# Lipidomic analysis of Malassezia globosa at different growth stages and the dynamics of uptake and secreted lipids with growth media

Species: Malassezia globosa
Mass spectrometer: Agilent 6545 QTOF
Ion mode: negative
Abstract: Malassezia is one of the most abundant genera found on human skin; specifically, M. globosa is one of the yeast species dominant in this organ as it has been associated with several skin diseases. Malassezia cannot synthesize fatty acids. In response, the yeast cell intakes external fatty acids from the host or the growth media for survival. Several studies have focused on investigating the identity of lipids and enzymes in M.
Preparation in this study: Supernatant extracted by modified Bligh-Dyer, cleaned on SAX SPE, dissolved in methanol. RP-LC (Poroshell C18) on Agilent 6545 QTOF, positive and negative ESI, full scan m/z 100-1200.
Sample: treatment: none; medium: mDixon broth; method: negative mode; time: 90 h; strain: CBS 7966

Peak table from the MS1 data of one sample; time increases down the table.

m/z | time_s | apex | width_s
461.329 | 1378 | 9.2e2 | 2
490.316 | 1379 | 1.1e3 | 11
559.330 | 1379 | 1.2e3 | 4
513.328 | 1379 | 9.5e2 | 8
129.021 | 1380 | 1.2e3 | 6
783.564 | 1380 | 1.1e3 | 7
517.321 | 1380 | 1.7e3 | 15
235.023 | 1380 | 9.9e2 | 5
533.316 | 1380 | 9.1e2 | 5
542.320 | 1382 | 9.7e2 | 31
129.004 | 1382 | 9.6e2 | 3
142.925 | 1382 | 8.7e2 | 8
116.928 | 1382 | 1.6e3 | 3
490.323 | 1382 | 8.8e2 | 2
558.329 | 1383 | 9.8e2 | 10
265.148 | 1383 | 1.5e3 | 4
241.057 | 1384 | 1.0e3 | 3
532.319 | 1384 | 9.4e2 | 23
240.061 | 1384 | 9.3e2 | 2
335.013 | 1384 | 8.9e2 | 24
593.132 | 1385 | 9.1e2 | 34
533.314 | 1386 | 8.6e2 | 12
415.321 | 1386 | 1.6e3 | 5
157.012 | 1386 | 1.2e3 | 12
472.384 | 1387 | 1.0e3 | 7
559.327 | 1388 | 1.3e3 | 9
161.004 | 1388 | 8.8e2 | 7
175.873 | 1388 | 1.3e3 | 1
206.014 | 1389 | 8.7e2 | 9
516.324 | 1389 | 1.9e3 | 23
104.001 | 1389 | 1.3e3 | 3
557.371 | 1389 | 1.1e3 | 8
218.031 | 1389 | 8.8e2 | 5
114.005 | 1389 | 1.2e3 | 3
172.832 | 1390 | 9.1e2 | 2
530.321 | 1390 | 1.7e3 | 8
573.309 | 1390 | 1.0e3 | 6
1896.443 | 1390 | 9.2e2 | 4
218.928 | 1390 | 1.3e3 | 6
572.312 | 1391 | 1.0e3 | 14
825.631 | 1391 | 1.1e3 | 16
501.308 | 1392 | 1.4e3 | 7
248.961 | 1392 | 1.1e3 | 12
982.989 | 1392 | 9.8e2 | 9
755.533 | 1393 | 1.2e3 | 2
157.011 | 1393 | 9.7e2 | 4
558.326 | 1393 | 1.0e3 | 3
813.601 | 1394 | 1.1e3 | 16
444.321 | 1395 | 1.6e3 | 10
463.325 | 1395 | 1.2e3 | 3
769.620 | 1395 | 1.1e3 | 3
527.449 | 1395 | 1.8e3 | 11
118.900 | 1395 | 1.1e3 | 5
114.005 | 1395 | 1.1e3 | 4
430.304 | 1395 | 1.0e3 | 10
309.173 | 1395 | 9.4e2 | 4
461.329 | 1396 | 2.0e3 | 4
1676.393 | 1396 | 1.7e3 | 7
265.052 | 1396 | 1.6e3 | 8
157.014 | 1396 | 1.4e3 | 8
165.001 | 1396 | 1.1e3 | 8
448.316 | 1396 | 1.1e3 | 12
207.010 | 1396 | 9.4e2 | 12
232.013 | 1396 | 1.6e3 | 16
201.056 | 1396 | 1.3e3 | 6
510.319 | 1396 | 1.3e3 | 5
1680.393 | 1396 | 1.2e3 | 7
298.049 | 1396 | 9.7e2 | 8
1175.778 | 1397 | 1.8e3 | 6
275.057 | 1397 | 1.7e3 | 7
313.218 | 1397 | 1.7e3 | 4
319.100 | 1397 | 1.3e3 | 4
200.060 | 1397 | 1.2e3 | 7
264.056 | 1397 | 1.2e3 | 6
383.319 | 1397 | 1.0e3 | 5
185.010 | 1397 | 9.5e2 | 6
369.302 | 1397 | 8.7e2 | 9
607.459 | 1397 | 1.5e3 | 6
543.443 | 1397 | 1.0e3 | 7
274.060 | 1397 | 1.5e3 | 6
289.058 | 1397 | 1.5e3 | 6
149.009 | 1397 | 1.4e3 | 3
260.007 | 1397 | 1.1e3 | 8
1528.352 | 1397 | 1.1e3 | 7
1602.374 | 1397 | 1.1e3 | 7
206.014 | 1397 | 1.0e3 | 12
399.294 | 1397 | 1.0e3 | 10
190.004 | 1397 | 1.0e3 | 3
202.002 | 1397 | 1.0e3 | 6
117.000 | 1397 | 9.2e2 | 4
487.362 | 1398 | 1.8e3 | 14
431.300 | 1398 | 1.6e3 | 7
314.080 | 1398 | 1.3e3 | 5
224.029 | 1398 | 1.0e3 | 8
1044.925 | 1398 | 9.6e2 | 4
304.052 | 1398 | 1.6e3 | 6
713.623 | 1398 | 1.6e3 | 5
174.007 | 1398 | 1.3e3 | 2
203.016 | 1398 | 1.3e3 | 13
318.104 | 1398 | 1.1e3 | 4
173.061 | 1398 | 1.0e3 | 6
475.315 | 1398 | 1.0e3 | 7
1677.393 | 1398 | 2.0e3 | 7
371.067 | 1398 | 2.0e3 | 7
261.004 | 1398 | 1.4e3 | 8
242.177 | 1398 | 1.1e3 | 4
371.262 | 1398 | 9.5e2 | 9
1043.927 | 1399 | 1.3e3 | 3
216.054 | 1399 | 1.0e3 | 4
161.005 | 1399 | 1.0e3 | 10
299.202 | 1399 | 9.6e2 | 6
205.053 | 1399 | 1.9e3 | 8
509.317 | 1399 | 1.9e3 | 7
764.602 | 1399 | 1.6e3 | 6
412.312 | 1399 | 1.3e3 | 10
129.021 | 1399 | 1.3e3 | 2
1675.394 | 1399 | 1.1e3 | 8
136.891 | 1399 | 1.0e3 | 5
339.328 | 1399 | 1.0e3 | 13
246.065 | 1399 | 1.0e3 | 5
545.350 | 1399 | 1.0e3 | 11
1173.763 | 1399 | 9.6e2 | 7
175.021 | 1399 | 9.3e2 | 2
202.019 | 1400 | 1.1e3 | 5
177.001 | 1400 | 1.1e3 | 18
297.246 | 1400 | 1.1e3 | 4
321.212 | 1400 | 1.0e3 | 5
220.053 | 1400 | 9.9e2 | 8
1647.985 | 1400 | 8.9e2 | 18
502.365 | 1400 | 1.5e3 | 6
217.054 | 1400 | 1.3e3 | 6
403.269 | 1400 | 9.6e2 | 7
133.010 | 1400 | 1.7e3 | 8
247.061 | 1400 | 1.2e3 | 5
236.105 | 1400 | 1.1e3 | 4
490.320 | 1400 | 1.0e3 | 3
418.326 | 1401 | 2.0e3 | 10
556.371 | 1401 | 8.7e2 | 3
461.329 | 1401 | 2.0e3 | 4
414.311 | 1401 | 1.3e3 | 11
132.867 | 1401 | 1.2e3 | 5
309.173 | 1401 | 9.9e2 | 3
399.312 | 1402 | 1.6e3 | 11
102.005 | 1402 | 1.2e3 | 2
189.022 | 1402 | 9.9e2 | 19
297.153 | 1403 | 9.5e2 | 4
294.182 | 1403 | 8.8e2 | 10
203.000 | 1403 | 1.2e3 | 3
157.011 | 1403 | 1.2e3 | 3
769.621 | 1404 | 1.7e3 | 9
414.328 | 1404 | 1.1e3 | 12
490.318 | 1404 | 1.0e3 | 12
457.320 | 1404 | 1.2e3 | 1
234.027 | 1405 | 9.0e2 | 5
312.173 | 1406 | 9.0e2 | 10
471.334 | 1406 | 1.2e3 | 3
1749.411 | 1407 | 1.9e3 | 5
157.015 | 1407 | 1.2e3 | 3
461.330 | 1407 | 1.2e3 | 5
1863.407 | 1408 | 1.4e3 | 5
165.001 | 1409 | 9.5e2 | 6
513.328 | 1409 | 9.4e2 | 13
559.326 | 1410 | 1.0e3 | 5
443.320 | 1410 | 1.1e3 | 2
175.874 | 1411 | 1.1e3 | 3
544.319 | 1412 | 8.8e2 | 12
312.173 | 1412 | 8.6e2 | 20
157.016 | 1412 | 1.0e3 | 3
415.314 | 1413 | 2.0e3 | 8
203.001 | 1413 | 9.4e2 | 3
561.325 | 1413 | 9.1e2 | 3
248.960 | 1414 | 1.1e3 | 9
487.354 | 1415 | 1.8e3 | 3
297.153 | 1416 | 9.3e2 | 8
559.316 | 1416 | 1.1e3 | 8
475.312 | 1416 | 1.0e3 | 6
756.627 | 1418 | 1.5e3 | 18
573.308 | 1418 | 1.1e3 | 7
142.925 | 1418 | 1.1e3 | 5
247.062 | 1420 | 1.1e3 | 5
170.833 | 1420 | 9.0e2 | 7
461.332 | 1420 | 1.0e3 | 3
572.313 | 1420 | 9.2e2 | 14
218.031 | 1420 | 9.7e2 | 6
559.327 | 1420 | 9.6e2 | 5
472.384 | 1420 | 8.9e2 | 11
516.324 | 1421 | 1.8e3 | 14
825.630 | 1421 | 9.5e2 | 6
335.013 | 1422 | 9.0e2 | 19
415.308 | 1422 | 1.8e3 | 7
558.316 | 1422 | 1.1e3 | 16
532.318 | 1422 | 1.0e3 | 13
755.533 | 1422 | 8.9e2 | 22
490.318 | 1422 | 1.2e3 | 6
118.996 | 1422 | 1.0e3 | 14
146.012 | 1422 | 9.8e2 | 13
533.316 | 1422 | 9.1e2 | 6
157.012 | 1423 | 1.4e3 | 11
207.010 | 1423 | 9.0e2 | 17
755.625 | 1423 | 2.0e3 | 20
